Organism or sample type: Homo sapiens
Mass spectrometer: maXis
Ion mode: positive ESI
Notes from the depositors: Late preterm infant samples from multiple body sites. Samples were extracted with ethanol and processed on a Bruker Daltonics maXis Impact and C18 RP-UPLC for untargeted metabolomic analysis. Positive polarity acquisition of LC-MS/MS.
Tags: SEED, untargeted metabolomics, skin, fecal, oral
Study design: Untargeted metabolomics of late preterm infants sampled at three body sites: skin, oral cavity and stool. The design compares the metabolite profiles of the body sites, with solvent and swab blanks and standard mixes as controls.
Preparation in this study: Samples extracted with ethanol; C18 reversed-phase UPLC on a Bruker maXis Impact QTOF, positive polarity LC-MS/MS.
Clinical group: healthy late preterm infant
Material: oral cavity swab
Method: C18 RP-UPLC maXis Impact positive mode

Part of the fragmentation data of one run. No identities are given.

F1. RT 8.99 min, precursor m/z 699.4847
mz,intensity
117.0925,3
157.1033,2
175.1337,2
184.0762,4
186.1279,2
389.2546,2
447.2986,3
679.4667,2
697.4825,2
699.4860,100

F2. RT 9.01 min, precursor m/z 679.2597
mz,intensity
108.0874,5
115.0764,3
117.0923,6
157.1254,3
175.1355,3
337.1081,49
338.1140,9
365.1406,100
366.1441,19
367.1476,3

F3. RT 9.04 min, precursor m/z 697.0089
mz,intensity
117.0917,36
175.1360,38
186.1271,32
389.2540,35
447.2977,51
505.3442,33
563.3871,33
693.4629,100
694.4658,69
695.4730,40

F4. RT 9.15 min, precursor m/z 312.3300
mz,intensity
95.0488,4
105.0355,38
116.9735,7
135.0801,5
149.0616,100
312.3314,56

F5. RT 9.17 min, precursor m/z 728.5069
mz,intensity
117.0922,4
175.1357,3
389.2550,4
724.9727,5
725.5060,23
725.8406,34
726.1763,21
726.5105,10
726.8525,5
728.5057,100

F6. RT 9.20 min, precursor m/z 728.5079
mz,intensity
157.1061,3
389.2550,3
447.3019,3
505.3438,3
563.3839,3
725.5056,15
725.8412,16
726.1777,12
726.5110,6
728.5068,100

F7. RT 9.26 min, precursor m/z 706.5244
mz,intensity
87.0448,23
99.0820,18
108.0883,27
115.0769,23
117.0923,42
157.1246,22
175.1351,30
184.0770,16
365.1401,100
366.1418,23

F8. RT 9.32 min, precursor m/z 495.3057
mz,intensity
494.5733,42
495.2118,3
495.3059,100
495.5750,16

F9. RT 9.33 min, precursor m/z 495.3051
mz,intensity
337.1093,13
495.3061,100

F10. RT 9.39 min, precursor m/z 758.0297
mz,intensity
117.0921,4
175.1346,3
184.0757,6
389.2552,3
445.2368,2
447.2975,5
505.3408,4
563.3856,3
621.4218,4
758.0297,100

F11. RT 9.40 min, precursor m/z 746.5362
mz,intensity
117.0923,100
157.1237,33
175.1353,57
389.2552,65
447.2965,80
505.3402,75
563.3828,45
621.4238,49
679.4629,36
737.5079,32

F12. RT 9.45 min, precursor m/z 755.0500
mz,intensity
117.0929,95
157.1052,45
175.1357,86
186.1267,67
389.2555,100
447.2963,82
505.3390,89
563.3845,91
621.4248,77
679.4644,57

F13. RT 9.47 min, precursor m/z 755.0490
mz,intensity
115.0762,58
117.0929,86
157.1064,49
175.1339,100
389.2528,78
447.2993,84
505.3396,94
563.3819,58
621.4282,50
679.4671,49

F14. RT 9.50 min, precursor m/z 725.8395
mz,intensity
117.0937,6
380.2519,4
409.2700,5
438.2911,7
447.2982,4
467.3153,4
467.8165,4
525.8610,4
679.4651,6
725.8392,100

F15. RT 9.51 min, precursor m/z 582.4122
mz,intensity
115.1116,1
267.1569,3
337.1123,2
558.0244,3
582.4111,100

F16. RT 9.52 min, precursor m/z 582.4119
mz,intensity
115.1132,2
117.0907,1
173.1589,1
267.1590,2
337.1084,2
558.0147,2
580.4133,2
582.4106,100

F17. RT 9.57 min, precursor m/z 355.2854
mz,intensity
115.9647,6
169.0310,5
284.2946,7
355.2864,100

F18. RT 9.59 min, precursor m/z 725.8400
mz,intensity
115.0773,7
117.0908,7
175.1351,10
361.2749,6
409.2715,9
438.2898,10
447.2954,6
467.3138,8
679.4653,7
725.8391,100

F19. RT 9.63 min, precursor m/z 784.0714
mz,intensity
117.0924,78
175.1354,87
184.0765,62
186.1261,68
389.2534,74
447.2961,100
505.3387,76
563.3819,62
621.4233,96
679.4655,63

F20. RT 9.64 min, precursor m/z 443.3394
mz,intensity
179.0725,5
259.0393,4
315.1006,6
343.1685,4
389.1729,10
390.1815,4
441.3197,5
443.3406,100

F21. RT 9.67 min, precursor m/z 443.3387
mz,intensity
179.0687,5
259.0326,6
315.1006,5
333.1095,7
389.1684,10
443.3367,100

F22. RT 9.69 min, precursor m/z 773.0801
mz,intensity
115.0768,41
117.0915,43
175.1342,26
389.2548,31
447.2945,31
505.3368,44
563.3820,29
679.4627,30
737.5107,23
771.5250,100

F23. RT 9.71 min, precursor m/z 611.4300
mz,intensity
173.1556,2
337.1106,2
423.3650,6
424.3792,2
609.3430,2
609.4805,2
611.4302,100

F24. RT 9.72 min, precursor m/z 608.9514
mz,intensity
115.1133,46
117.0922,23
173.1573,49
267.1569,40
337.1158,23
365.1345,30
423.3642,100
424.3691,24
607.4167,28

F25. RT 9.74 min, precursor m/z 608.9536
mz,intensity
115.1129,100
173.1547,99
423.3607,90
606.4490,60
607.4266,71

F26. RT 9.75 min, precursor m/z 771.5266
mz,intensity
87.0458,4
115.0765,7
117.0921,6
157.1042,4
175.1347,4
337.1091,8
389.2517,4
505.3365,6
621.4335,4
771.5236,100

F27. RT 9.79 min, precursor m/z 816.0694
mz,intensity
117.0913,3
389.2536,4
447.2952,4
505.3399,5
563.3826,3
621.4269,4
679.4633,3
795.5521,2
814.5584,3
816.0699,100

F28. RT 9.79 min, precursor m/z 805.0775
mz,intensity
117.0921,100
175.1334,88
233.1765,49
389.2546,70
447.2959,82
505.3409,61
563.3793,49
621.4229,68
679.4655,56
737.5037,48

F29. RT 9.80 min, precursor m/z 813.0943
mz,intensity
117.0913,90
157.1061,61
175.1338,70
186.1256,53
389.2563,83
447.2967,69
505.3395,100
563.3818,74
621.4267,91
679.4640,67

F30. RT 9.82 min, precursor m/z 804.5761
mz,intensity
117.0927,95
175.1349,100
233.1772,48
389.2535,70
447.2982,81
505.3415,67
563.3829,70
621.4228,57
679.4637,51
737.5067,46
